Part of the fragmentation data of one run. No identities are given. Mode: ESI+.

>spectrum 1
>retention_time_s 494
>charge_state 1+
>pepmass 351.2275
# mz,rel. int. [%]
53.590,6
69.522,6
78.414,6
146.172,7
329.180,12
351.228,100

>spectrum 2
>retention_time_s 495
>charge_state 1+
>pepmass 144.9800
# mz,rel. int. [%]
62.929,18
103.956,12
121.966,100
144.982,4

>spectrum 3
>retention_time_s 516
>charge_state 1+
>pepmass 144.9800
# mz,rel. int. [%]
62.929,19
103.956,15
121.966,100
144.982,5

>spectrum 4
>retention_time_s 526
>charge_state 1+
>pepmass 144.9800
# mz,rel. int. [%]
62.929,20
103.955,13
121.966,100
144.982,5

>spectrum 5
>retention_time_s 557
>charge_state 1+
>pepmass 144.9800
# mz,rel. int. [%]
62.929,17
103.956,12
121.966,100
144.982,4

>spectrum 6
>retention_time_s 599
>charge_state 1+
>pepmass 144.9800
# mz,rel. int. [%]
62.929,18
103.956,13
121.966,100
144.982,5

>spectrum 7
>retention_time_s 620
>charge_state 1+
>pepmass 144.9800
# mz,rel. int. [%]
62.929,19
103.956,12
121.966,100
144.982,5

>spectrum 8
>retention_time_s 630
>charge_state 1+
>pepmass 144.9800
# mz,rel. int. [%]
62.929,19
103.956,12
121.966,100
144.982,6

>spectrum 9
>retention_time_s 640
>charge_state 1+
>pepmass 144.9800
# mz,rel. int. [%]
62.929,17
103.956,12
121.966,100
144.982,5

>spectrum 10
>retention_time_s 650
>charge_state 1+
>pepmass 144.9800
# mz,rel. int. [%]
62.929,17
103.956,11
121.966,100
144.982,4

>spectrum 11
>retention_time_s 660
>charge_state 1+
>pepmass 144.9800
# mz,rel. int. [%]
62.929,18
103.955,15
121.966,100
144.982,5

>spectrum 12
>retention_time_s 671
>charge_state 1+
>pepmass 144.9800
# mz,rel. int. [%]
62.929,14
103.956,12
121.966,100
144.982,6

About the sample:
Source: Rattus
Instrument: Q Exactive
Preparation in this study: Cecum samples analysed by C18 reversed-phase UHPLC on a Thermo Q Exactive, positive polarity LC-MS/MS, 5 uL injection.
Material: cecum
Method: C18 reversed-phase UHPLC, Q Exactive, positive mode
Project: SEED - Rat Cecum
